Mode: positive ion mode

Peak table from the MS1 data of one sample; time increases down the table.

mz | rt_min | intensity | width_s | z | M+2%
506.463 | 16.14 | 1.7e1 | 2 | - | -
658.609 | 16.15 | 3.7e1 | 4 | - | -
508.489 | 16.15 | 3.3e1 | 14 | - | -
712.663 | 16.15 | 1.8e1 | 4 | - | -
733.749 | 16.15 | 1.5e1 | 5 | - | -
223.986 | 16.15 | 1.5e1 | 4 | - | -
555.447 | 16.15 | 1.4e1 | 6 | - | -
676.660 | 16.16 | 5.7e1 | 4 | - | -
658.624 | 16.16 | 4.7e1 | 6 | - | -
567.560 | 16.16 | 3.9e1 | 6 | - | -
617.574 | 16.16 | 3.3e1 | 9 | - | -
645.604 | 16.16 | 3.2e1 | 4 | - | -
639.664 | 16.16 | 2.6e1 | 7 | - | -
628.589 | 16.17 | 3.5e1 | 10 | - | -
614.562 | 16.17 | 3.4e1 | 7 | - | -
617.424 | 16.17 | 3.2e1 | 6 | - | -
427.297 | 16.17 | 2.9e1 | 2 | - | -
496.482 | 16.17 | 2.4e1 | 4 | - | -
640.574 | 16.17 | 1.9e1 | 5 | - | -
664.665 | 16.18 | 4.6e1 | 8 | - | -
534.503 | 16.18 | 4.1e1 | 21 | - | -
589.540 | 16.18 | 3.4e1 | 5 | - | -
498.499 | 16.18 | 3.2e1 | 5 | - | -
520.484 | 16.18 | 2.7e1 | 12 | - | -
704.677 | 16.18 | 2.7e1 | 3 | - | -
708.705 | 16.18 | 2.2e1 | 4 | - | -
650.656 | 16.19 | 5.9e1 | 9 | - | -
605.582 | 16.19 | 4.2e1 | 9 | - | -
583.594 | 16.19 | 3.5e1 | 9 | - | -
677.667 | 16.19 | 3.0e1 | 6 | - | -
783.577 | 16.19 | 2.9e1 | 7 | - | -
621.434 | 16.19 | 2.7e1 | 6 | - | -
705.689 | 16.19 | 2.3e1 | 5 | - | -
719.706 | 16.19 | 2.2e1 | 4 | - | -
443.331 | 16.19 | 1.9e1 | 11 | - | -
547.494 | 16.19 | 1.7e1 | 3 | - | -
304.971 | 16.19 | 1.6e1 | 9 | - | -
748.771 | 16.19 | 1.6e1 | 5 | - | -
646.620 | 16.19 | 5.9e1 | 5 | - | -
568.571 | 16.19 | 5.6e1 | 3 | - | -
579.562 | 16.19 | 4.4e1 | 13 | - | -
441.317 | 16.19 | 4.2e1 | 6 | - | -
226.951 | 16.19 | 4.0e1 | 6 | - | -
756.554 | 16.19 | 3.4e1 | 12 | - | -
512.518 | 16.19 | 3.0e1 | 5 | - | -
684.629 | 16.19 | 3.0e1 | 6 | - | -
698.652 | 16.19 | 2.8e1 | 6 | - | -
182.188 | 16.19 | 2.2e1 | 16 | - | -
627.552 | 16.19 | 2.1e1 | 3 | - | -
482.471 | 16.19 | 1.8e1 | 5 | - | -
778.539 | 16.19 | 1.8e1 | 5 | - | -
621.612 | 16.20 | 4.6e1 | 12 | - | -
524.514 | 16.20 | 4.3e1 | 23 | - | -
560.518 | 16.20 | 3.1e1 | 8 | - | -
532.483 | 16.20 | 2.9e1 | 9 | - | -
655.581 | 16.20 | 1.6e1 | 4 | - | -
507.461 | 16.20 | 1.5e1 | 5 | - | -
529.548 | 16.20 | 1.3e1 | 8 | - | -
590.571 | 16.21 | 6.2e1 | 7 | - | -
662.658 | 16.21 | 5.6e1 | 32 | - | -
591.567 | 16.21 | 3.7e1 | 7 | - | -
265.964 | 16.21 | 3.6e1 | 10 | - | -
688.680 | 16.21 | 3.5e1 | 6 | - | -
700.656 | 16.21 | 3.4e1 | 8 | - | -
570.591 | 16.21 | 3.3e1 | 3 | - | -
525.508 | 16.21 | 2.8e1 | 5 | - | -
600.413 | 16.21 | 2.7e1 | 8 | - | -
717.725 | 16.21 | 1.4e1 | 4 | - | -
562.530 | 16.22 | 5.6e1 | 24 | 1 | -
550.534 | 16.22 | 5.5e1 | 5 | 1 | -
577.541 | 16.22 | 3.4e1 | 5 | - | -
718.714 | 16.22 | 2.8e1 | 6 | - | -
611.635 | 16.22 | 2.7e1 | 4 | - | -
710.674 | 16.22 | 2.4e1 | 6 | - | -
601.543 | 16.22 | 2.2e1 | 3 | - | -
691.696 | 16.22 | 2.1e1 | 5 | - | -
243.887 | 16.22 | 2.1e1 | 6 | - | -
779.523 | 16.22 | 2.0e1 | 4 | - | -
568.578 | 16.23 | 6.1e1 | 5 | - | -
441.302 | 16.23 | 4.5e1 | 11 | - | -
652.675 | 16.23 | 4.1e1 | 4 | - | -
686.659 | 16.23 | 3.7e1 | 11 | - | -
603.560 | 16.23 | 3.0e1 | 17 | - | -
565.543 | 16.23 | 3.0e1 | 4 | - | -
575.530 | 16.23 | 3.0e1 | 7 | - | -
643.592 | 16.23 | 2.5e1 | 10 | - | -
734.752 | 16.23 | 2.3e1 | 3 | - | -
721.591 | 16.23 | 1.8e1 | 4 | - | -
362.936 | 16.23 | 1.5e1 | 4 | - | -
742.734 | 16.23 | 1.3e1 | 5 | - | -
521.491 | 16.23 | 1.3e1 | 8 | - | -
259.153 | 16.23 | 1.2e1 | 4 | - | -
660.643 | 16.24 | 5.3e1 | 10 | - | -
623.620 | 16.24 | 4.5e1 | 8 | - | -
540.541 | 16.24 | 4.3e1 | 6 | - | -
666.685 | 16.24 | 3.7e1 | 4 | - | -
598.623 | 16.24 | 2.8e1 | 11 | - | -
675.654 | 16.24 | 2.7e1 | 6 | - | -
714.679 | 16.24 | 1.8e1 | 4 | - | -
142.993 | 16.24 | 1.7e1 | 4 | - | -
250.175 | 16.24 | 1.3e1 | 4 | - | -
338.337 | 16.24 | 3.0e1 | 9 | - | -
659.605 | 16.24 | 2.9e1 | 3 | - | -
217.097 | 16.24 | 1.5e1 | 5 | - | -
610.621 | 16.25 | 6.1e1 | 27 | - | -
554.559 | 16.25 | 5.9e1 | 18 | - | -
129.989 | 16.25 | 2.9e1 | 11 | - | -
549.520 | 16.25 | 2.7e1 | 13 | - | -
545.479 | 16.25 | 1.9e1 | 4 | - | -
648.638 | 16.26 | 5.8e1 | 16 | - | -
672.645 | 16.26 | 3.8e1 | 9 | - | -
601.422 | 16.26 | 3.7e1 | 4 | - | -
530.461 | 16.26 | 1.8e1 | 3 | - | -
575.402 | 16.26 | 1.3e1 | 13 | - | -
310.317 | 16.26 | 1.2e1 | 3 | - | -
602.551 | 16.27 | 5.3e1 | 8 | - | -
103.957 | 16.27 | 2.3e1 | 12 | - | -
526.526 | 16.28 | 4.0e1 | 3 | - | -
692.695 | 16.28 | 3.8e1 | 4 | - | -
672.631 | 16.28 | 3.7e1 | 4 | - | -
546.500 | 16.28 | 2.8e1 | 7 | - | -
657.612 | 16.28 | 2.4e1 | 5 | - | -
355.284 | 16.28 | 1.5e1 | 4 | - | -
756.735 | 16.28 | 1.4e1 | 4 | - | -
527.544 | 16.28 | 1.2e1 | 6 | - | -
633.147 | 16.29 | 4.7e1 | 4 | - | -
630.585 | 16.29 | 4.2e1 | 3 | - | -
591.556 | 16.29 | 3.9e1 | 7 | - | -
629.570 | 16.29 | 2.7e1 | 4 | - | -
471.321 | 16.29 | 1.7e1 | 6 | - | -
136.025 | 16.29 | 1.5e1 | 4 | - | -
102.092 | 16.29 | 1.2e1 | 6 | - | -
715.190 | 16.29 | 1.2e1 | 6 | - | -
676.665 | 16.30 | 5.2e1 | 18 | - | -
226.954 | 16.30 | 4.7e1 | 11 | - | -
634.144 | 16.30 | 3.5e1 | 3 | - | -
617.565 | 16.30 | 3.4e1 | 5 | - | -
512.516 | 16.30 | 3.3e1 | 8 | - | -
668.597 | 16.30 | 2.1e1 | 4 | - | -
511.512 | 16.30 | 2.1e1 | 7 | - | -
430.915 | 16.30 | 2.0e1 | 9 | - | -
470.466 | 16.30 | 1.9e1 | 5 | - | -
544.479 | 16.30 | 1.9e1 | 7 | - | -
149.022 | 16.30 | 1.3e1 | 4 | - | -
619.591 | 16.30 | 4.6e1 | 24 | - | -
570.600 | 16.30 | 2.4e1 | 5 | - | -
744.685 | 16.30 | 2.0e1 | 4 | - | -
399.309 | 16.30 | 2.0e1 | 6 | - | -
217.104 | 16.30 | 1.9e1 | 5 | - | -
730.699 | 16.30 | 1.9e1 | 3 | - | -
754.717 | 16.30 | 1.9e1 | 4 | - | -
182.965 | 16.30 | 1.6e1 | 5 | - | -
497.491 | 16.30 | 1.6e1 | 6 | - | -
514.538 | 16.30 | 1.4e1 | 4 | - | -
674.651 | 16.31 | 4.8e1 | 9 | - | -
663.663 | 16.31 | 3.3e1 | 8 | - | -
687.650 | 16.31 | 3.1e1 | 3 | - | -
560.510 | 16.31 | 3.0e1 | 3 | - | -
665.675 | 16.31 | 2.5e1 | 3 | - | -
496.481 | 16.31 | 2.3e1 | 3 | - | -
726.668 | 16.31 | 1.6e1 | 4 | - | -
105.956 | 16.31 | 1.2e1 | 13 | - | -
522.497 | 16.32 | 4.8e1 | 19 | - | -
602.568 | 16.32 | 4.7e1 | 2 | - | -
688.671 | 16.32 | 3.8e1 | 6 | - | -
670.614 | 16.32 | 3.4e1 | 7 | - | -
656.606 | 16.32 | 3.3e1 | 15 | - | -
534.494 | 16.32 | 2.8e1 | 3 | - | -
714.693 | 16.32 | 2.3e1 | 4 | - | -
498.502 | 16.32 | 2.3e1 | 11 | - | -
515.359 | 16.32 | 2.1e1 | 3 | - | -
641.572 | 16.32 | 1.9e1 | 4 | - | -
644.614 | 16.33 | 5.3e1 | 6 | - | -
614.562 | 16.33 | 3.7e1 | 11 | - | -
584.599 | 16.33 | 2.1e1 | 4 | - | -
650.645 | 16.34 | 5.3e1 | 8 | - | -
658.629 | 16.34 | 3.8e1 | 3 | - | -
581.580 | 16.34 | 3.8e1 | 12 | - | -
615.560 | 16.34 | 2.5e1 | 5 | - | -
927.238 | 16.34 | 1.7e1 | 10 | - | -
419.311 | 16.34 | 1.5e1 | 4 | - | -
526.532 | 16.35 | 3.9e1 | 9 | - | -
143.960 | 16.35 | 3.4e1 | 11 | - | -
509.486 | 16.35 | 1.7e1 | 5 | - | -
550.528 | 16.35 | 5.8e1 | 38 | - | -
607.285 | 16.35 | 4.7e1 | 2 | - | -
597.612 | 16.35 | 3.7e1 | 12 | - | -
546.494 | 16.35 | 3.2e1 | 4 | - | -
569.579 | 16.35 | 3.1e1 | 16 | - | -
645.610 | 16.35 | 2.9e1 | 5 | - | -
549.510 | 16.35 | 2.9e1 | 6 | - | -
587.532 | 16.35 | 2.3e1 | 6 | - | -
301.147 | 16.35 | 1.9e1 | 7 | - | -
243.887 | 16.35 | 1.8e1 | 3 | - | -
585.510 | 16.35 | 1.7e1 | 3 | - | -
557.582 | 16.35 | 1.6e1 | 7 | - | -
265.963 | 16.36 | 5.1e1 | 6 | - | -
652.660 | 16.36 | 4.8e1 | 8 | - | -
642.582 | 16.36 | 4.0e1 | 6 | - | -
563.527 | 16.36 | 3.6e1 | 8 | - | -
